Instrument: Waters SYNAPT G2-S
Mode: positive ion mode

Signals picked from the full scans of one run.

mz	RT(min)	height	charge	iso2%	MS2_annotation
118.087	0.77	5.4e5	-	-
365.105	0.77	4.7e5	-	-
381.078	0.77	3.1e5	-	-
203.053	0.77	1.6e5	-	-
162.113	0.77	4.9e4	1	-
104.107	0.77	3.5e4	-	-
130.050	0.77	1.4e4	-	-
116.071	0.77	8.7e3	-	-
185.960	0.77	6.8e3	-	-
103.039	0.77	3.9e3	-	-
144.102	0.85	1.9e4	-	-
186.106	0.85	1.8e4	-	-
230.096	0.85	1.3e4	-	-
275.993	0.85	4.4e3	-	-
137.046	0.91	1.2e6	-	-
123.055	0.91	5.7e5	-	-
119.035	0.91	3.2e4	-	-
158.118	0.91	2.6e4	-	-
204.123	0.91	2.0e4	-	-
229.155	0.91	1.0e4	-	-
139.050	0.91	4.9e3	-	-
233.059	0.91	4.2e3	-	-
614.159	0.91	4.1e3	-	-
294.003	0.99	6.6e3	-	-
153.041	1.05	1.2e5	1	-
136.014	1.05	2.7e4	1	-
233.982	1.05	7.5e3	1	-
177.992	1.05	7.5e3	-	-
133.966	1.05	7.2e3	-	-
205.988	1.05	6.5e3	-	-
307.083	1.05	6.2e3	2	-
112.956	1.05	5.7e3	-	-
130.967	1.05	5.5e3	-	-
128.986	1.05	5.2e3	-	-
110.975	1.05	4.5e3	-	-
215.971	1.05	4.2e3	-	-
173.012	1.05	3.8e3	-	-
219.018	1.05	3.7e3	-	-
136.076	1.11	2.1e4	-	-
119.049	1.11	1.4e4	1	-
165.055	1.11	1.1e4	-	-
147.044	1.11	9.4e3	1	-
123.043	1.11	7.4e3	1	-
182.081	1.11	5.1e3	-	-
123.056	1.18	4.7e5	1	-
267.059	1.18	2.4e4	1	-
113.035	1.18	6.2e3	1	-
106.029	1.24	3.4e3	-	-
137.046	1.52	7.4e5	1	-
291.070	1.52	8.3e4	1	1
159.028	1.52	3.2e4	1	2
269.088	1.52	2.5e4	-	-
559.149	1.52	2.4e4	1	-	C20H24N8NaO10+
119.035	1.52	1.9e4	1	-
110.035	1.52	1.5e4	-	-
307.043	1.52	9.3e3	1	12
249.978	1.52	8.5e3	-	-
152.057	1.52	7.9e3	-	-
262.986	1.52	7.5e3	-	-
220.998	1.52	6.2e3	-	-
356.080	1.52	5.0e3	-	-
174.993	1.52	4.9e3	-	-
191.973	1.52	4.9e3	-	-
218.139	1.52	4.8e3	-	-
313.052	1.52	4.0e3	-	-
153.066	1.58	3.8e3	-	-
140.068	1.58	3.6e3	1	-
160.076	1.66	9.1e3	-	-
136.062	1.71	2.5e4	-	-
268.104	1.71	1.8e4	1	-
262.165	1.71	5.4e3	-	-
188.071	1.79	4.2e4	1	2
146.060	1.79	2.2e4	-	-
144.081	1.79	7.2e3	-	-
153.041	1.85	2.7e4	-	-
173.079	1.85	4.4e3	-	-
120.081	1.93	8.5e5	1	-	C8H10N+
103.055	1.93	9.4e4	-	-
166.086	1.93	5.4e4	-	-	Phenylalanine, C9H11NO2 [M+H]+
210.050	1.93	7.8e3	-	-
290.159	1.93	7.0e3	-	-
175.008	1.93	6.1e3	-	-
250.094	1.99	1.0e5	-	-
136.062	1.99	5.1e4	1	-
245.099	1.99	1.6e4	-	-
155.003	1.99	4.1e3	-	-
381.084	2.05	2.4e4	-	-
229.155	2.05	1.5e4	-	-
217.105	2.05	1.1e4	-	-
116.071	2.05	9.8e3	-	-
188.071	2.13	3.1e5	-	-
146.060	2.13	1.5e5	-	-
261.131	2.13	5.1e4	-	-
144.081	2.13	4.9e4	-	-
118.065	2.13	4.7e4	-	-
170.060	2.13	2.1e4	-	-
133.076	2.13	1.2e4	-	-
316.211	2.13	1.1e4	1	-
143.073	2.13	1.0e4	-	-
159.092	2.13	9.2e3	-	-
132.081	2.13	7.0e3	-	-
117.057	2.13	4.9e3	-	-
130.065	2.13	4.4e3	-	-
205.097	2.13	3.8e3	-	-
305.157	2.19	4.8e5	1	-
195.036	2.19	4.3e4	-	-
283.175	2.19	1.1e4	-	-
291.163	2.19	1.1e4	2	-
263.139	2.19	9.3e3	-	-
362.217	2.19	6.5e3	-	-
349.183	2.27	7.0e5	1	-
301.119	2.27	4.9e4	-	-
371.227	2.27	4.1e4	-	-
327.201	2.27	3.6e4	1	-
395.214	2.27	1.5e4	-	-
133.086	2.27	1.3e4	-	-
177.112	2.27	8.4e3	-	-
275.146	2.27	3.9e3	-	-
285.123	2.41	4.1e3	-	-
437.235	2.47	3.5e5	1	-
415.253	2.47	2.9e4	-	-
179.063	2.47	1.4e4	-	-	C9H11N2S+
453.208	2.47	1.4e4	-	-
215.126	2.47	7.7e3	-	-
234.149	2.47	4.3e3	-	-
481.261	2.60	4.9e5	1	-
459.279	2.60	3.9e4	-	-
497.234	2.60	1.7e4	-	-
428.188	2.60	4.8e3	-	-
525.287	2.74	1.8e5	-	-
503.305	2.74	1.8e4	1	-
569.313	2.94	1.5e5	-	-
296.152	2.94	2.6e4	-	-
196.094	2.94	7.7e3	-	-
316.212	3.00	6.5e3	-	-
225.110	3.08	6.4e3	-	-
613.339	3.22	1.2e5	1	-
318.165	3.22	9.5e4	-	-
326.147	3.22	3.8e3	-	-
363.216	3.41	7.9e3	-	-
340.177	3.47	6.9e4	2	-
239.089	3.47	4.4e3	-	-
273.167	3.55	3.7e3	1	-
165.048	3.69	1.1e4	-	-
411.198	3.74	1.4e4	-	-
205.079	3.74	3.5e3	-	-
362.190	3.82	9.0e4	2	-
384.203	4.21	4.5e4	2	-
241.068	4.21	2.3e4	-	-
185.115	4.29	7.4e3	-	-
347.185	4.29	3.5e3	-	-
179.064	4.35	6.2e3	-	-
193.120	4.55	5.0e3	-	-
406.216	4.68	3.7e4	-	-
395.225	4.68	4.3e3	-	-
113.964	4.82	8.8e3	-	-
229.141	5.15	1.4e4	-	-
268.910	5.15	7.0e3	-	-
208.944	5.23	3.5e3	-	-
428.230	5.29	4.6e4	2	-
137.988	5.29	8.7e3	-	-
195.912	5.29	8.6e3	1	-
833.468	5.29	3.9e3	-	-
417.238	5.35	5.9e3	-	-
190.933	5.48	8.8e3	-	-
755.368	5.62	3.7e3	-	-
233.079	5.70	5.9e3	-	-
255.065	5.90	4.5e4	-	-
466.261	5.96	3.5e4	-	-	C25H40NO5S+
524.263	5.96	2.5e4	1	-
484.271	5.96	1.1e4	-	-
448.250	5.96	1.0e4	-	-
546.246	5.96	8.1e3	-	-
538.278	6.04	1.4e4	-	-	C26H45NNaO7S+
554.246	6.04	6.6e3	-	-
516.281	6.18	7.3e4	-	-
139.988	6.18	3.5e3	-	-
554.273	6.30	2.0e4	1	-
570.238	6.30	8.6e3	-	-
576.255	6.30	8.0e3	1	-
518.253	6.30	4.1e3	-	-
567.194	6.30	4.1e3	-	-
804.549	6.38	1.6e4	1	-
740.519	6.38	9.0e3	-	-
738.503	6.38	7.7e3	1	-
830.566	6.38	5.6e3	1	-
762.503	6.38	5.5e3	1	-
792.543	6.38	5.3e3	-	-
516.297	6.44	9.5e4	-	-
494.256	6.44	1.4e4	1	-
569.208	6.44	1.4e4	-	-
756.551	6.44	1.3e4	1	-
780.551	6.44	1.3e4	1	-
484.248	6.44	9.5e3	-	-
250.610	6.44	9.0e3	-	-
812.892	6.44	5.6e3	2	-
480.276	6.53	3.2e6	1	7
462.266	6.53	1.4e6	1	7
538.279	6.53	2.4e5	1	8
337.252	6.53	1.9e5	1	-	C24H33O+
499.290	6.53	1.7e5	-	-
782.567	6.53	1.3e5	1	13
806.567	6.53	1.0e5	1	-	PC 38:6, C46H80NO8P [M+H]+
355.263	6.53	1.0e5	1	-
319.242	6.53	5.1e4	-	-
126.022	6.53	4.6e4	-	-
808.580	6.53	4.3e4	1	-
502.258	6.53	2.0e4	-	-
476.245	6.53	1.6e4	1	-
309.257	6.53	9.9e3	-	-
555.249	6.53	9.8e3	-	-
208.064	6.53	9.6e3	-	-
223.148	6.53	9.6e3	-	-
521.272	6.53	8.8e3	-	-
314.142	6.53	8.6e3	-	-
161.133	6.53	8.3e3	-	-
758.566	6.53	8.3e3	1	-
512.265	6.53	8.1e3	1	-
300.126	6.53	7.4e3	-	-
241.159	6.53	6.3e3	-	-
481.313	6.53	5.5e3	-	-
288.126	6.53	5.0e3	-	-
227.180	6.53	4.8e3	-	-
450.266	6.59	6.8e4	1	-
760.582	6.59	4.8e4	1	11
832.582	6.59	1.4e4	1	-
524.742	6.59	7.7e3	-	-
534.249	6.59	3.4e3	-	-
175.112	6.59	3.3e3	-	-
371.257	6.68	2.1e4	-	-
787.601	6.68	1.5e4	1	-
791.395	6.68	8.6e3	1	-
325.252	6.68	6.2e3	-	-
515.740	6.68	5.1e3	-	-
767.536	6.68	5.0e3	-	-
734.565	6.68	5.0e3	1	-
448.250	6.68	4.5e3	-	-
794.910	6.68	4.0e3	-	-
189.070	6.68	3.9e3	-	-
649.516	6.68	3.7e3	1	-
496.271	6.74	1.5e6	1	-	C26H42NO6S+
478.261	6.74	4.6e5	1	-
536.263	6.74	4.3e5	1	-
514.281	6.74	2.7e5	1	-
460.250	6.74	2.2e5	1	-
335.236	6.74	9.2e4	1	-
353.247	6.74	6.4e4	1	-
764.520	6.74	5.8e4	1	-	PE 38:6, C43H74NO8P [M+H]+
552.230	6.74	5.3e4	-	-
430.294	6.74	3.9e4	1	-
558.245	6.74	3.5e4	-	-
317.226	6.74	2.8e4	-	-
790.535	6.74	1.7e4	1	-
453.298	6.74	1.1e4	-	-
235.148	6.74	1.0e4	-	-
793.410	6.74	9.5e3	1	-
307.241	6.74	7.5e3	-	-
253.159	6.74	5.8e3	-	-
291.210	6.74	4.8e3	-	-
378.172	6.74	4.3e3	-	-
448.305	6.80	1.5e4	-	-
567.193	6.80	1.3e4	-	-
671.337	6.80	1.0e4	-	-
792.549	6.80	9.4e3	1	-
716.520	6.80	6.8e3	-	-
742.534	6.80	4.7e3	-	-
423.288	6.80	3.8e3	-	-
518.253	6.88	8.6e4	1	-
503.299	6.88	1.3e4	-	-
504.272	6.88	9.4e3	-	-
469.329	6.88	9.0e3	-	-
485.288	6.88	8.9e3	-	-
441.298	6.88	6.3e3	-	-
445.255	6.88	5.0e3	-	-
407.203	6.88	4.6e3	-	-
405.263	6.88	3.8e3	-	-
483.296	6.95	9.0e3	-	-
369.242	6.95	6.2e3	-	-
387.252	7.03	2.0e4	-	-
502.258	7.03	1.9e4	1	-
540.280	7.03	1.8e4	-	-
555.250	7.03	1.3e4	-	-
250.610	7.03	1.3e4	2	-
551.198	7.03	1.2e4	-	-
417.280	7.03	9.2e3	-	-
481.240	7.03	8.1e3	2	-
461.287	7.03	8.1e3	-	-
552.203	7.03	7.2e3	-	-
792.913	7.03	6.4e3	1	-
485.251	7.03	5.8e3	-	-
500.213	7.03	4.8e3	-	-
533.187	7.03	4.7e3	-	-
351.230	7.03	3.8e3	-	-
804.406	7.03	3.8e3	2	-
489.319	7.09	1.6e4	1	-
461.307	7.09	1.2e4	-	-
425.304	7.09	1.0e4	-	-
462.301	7.09	9.4e3	-	-
795.922	7.09	9.2e3	2	-
505.333	7.09	8.5e3	-	-
784.931	7.09	7.4e3	2	-
800.398	7.09	7.0e3	2	-
407.293	7.09	6.5e3	-	-
463.236	7.09	5.1e3	-	-
191.143	7.09	3.6e3	-	-
462.266	7.18	4.0e6	1	18
498.287	7.18	3.3e5	1	9
352.157	7.18	1.1e4	1	-
295.205	7.18	1.0e4	1	-
208.064	7.18	1.0e4	-	-
368.188	7.18	8.5e3	1	-
229.159	7.18	7.3e3	-	-
263.179	7.18	5.5e3	-	-
243.174	7.18	5.5e3	-	-
480.368	7.18	4.0e3	-	-
185.096	7.18	3.6e3	-	-
463.217	7.18	3.5e3	-	-
265.195	7.18	3.4e3	-	-
215.143	7.18	3.4e3	-	-
480.277	7.24	1.3e6	1	10
337.252	7.24	4.0e5	1	-
319.242	7.24	1.1e5	1	6
516.297	7.24	7.5e4	1	8
209.133	7.24	6.9e4	1	-
341.247	7.24	3.6e4	-	-
227.143	7.24	2.8e4	1	-
165.070	7.24	2.6e4	-	-
179.085	7.24	2.5e4	-	-
152.062	7.24	2.0e4	-	-
183.117	7.24	2.0e4	-	-
155.086	7.24	1.6e4	-	-
197.132	7.24	1.6e4	-	-
153.070	7.24	1.5e4	-	-
178.078	7.24	1.5e4	-	-
169.101	7.24	1.4e4	-	-
354.173	7.24	1.2e4	1	-
293.226	7.24	1.1e4	1	-
223.148	7.24	1.0e4	1	-
181.101	7.24	1.0e4	-	-
420.219	7.24	9.8e3	1	-
167.085	7.24	9.2e3	-	-
195.116	7.24	9.0e3	-	-
194.109	7.24	8.6e3	-	-
193.101	7.24	8.1e3	-	-
366.173	7.24	7.4e3	1	-
166.076	7.24	6.7e3	-	-
561.354	7.24	6.5e3	1	-
180.091	7.24	6.0e3	-	-
277.195	7.24	5.2e3	1	-
251.179	7.24	4.8e3	-	-
444.255	7.24	4.8e3	-	-
168.093	7.24	4.7e3	-	-
462.230	7.24	4.5e3	3	-
408.219	7.24	4.3e3	-	-
207.117	7.24	4.2e3	-	-
462.320	7.24	4.2e3	-	-
549.359	7.24	4.1e3	-	-
176.062	7.24	3.6e3	-	-
281.226	7.24	3.5e3	-	-
355.263	7.30	1.9e5	1	-
353.247	7.30	1.3e5	1	-
263.164	7.30	3.9e4	-	-
335.236	7.30	3.7e4	1	-
181.122	7.30	2.6e4	-	-
484.248	7.30	2.0e4	-	-
245.154	7.30	1.3e4	-	-
317.226	7.30	1.1e4	-	-
395.255	7.30	9.7e3	1	-
203.143	7.30	8.4e3	-	-
235.148	7.30	8.3e3	1	-
161.096	7.30	6.6e3	-	-
217.158	7.30	5.4e3	-	-
249.164	7.30	4.1e3	-	-
149.096	7.30	3.6e3	-	-
538.279	7.39	2.1e5	1	-
371.257	7.39	7.7e4	1	-
389.268	7.39	4.8e4	-	-
554.247	7.39	4.3e4	-	-
413.265	7.39	2.1e4	1	-
259.597	7.39	5.6e3	2	-
556.250	7.39	5.2e3	-	-
281.108	7.39	4.1e3	-	-
541.281	7.39	3.7e3	-	-
520.268	7.45	7.0e4	1	-
467.314	7.45	3.2e4	1	-
560.261	7.45	3.2e4	1	-
485.324	7.45	2.4e4	1	-
439.319	7.45	1.9e4	1	-
511.301	7.45	1.6e4	1	-
471.308	7.45	1.5e4	1	-
572.217	7.45	1.4e4	1	48
421.309	7.45	1.1e4	-	-
449.305	7.45	1.1e4	-	-
536.237	7.45	9.8e3	1	-
280.110	7.45	8.2e3	2	-
411.288	7.45	6.1e3	-	-
554.206	7.45	5.6e3	1	41
435.288	7.45	5.5e3	-	-
536.195	7.45	4.0e3	-	-
576.234	7.45	3.4e3	-	-
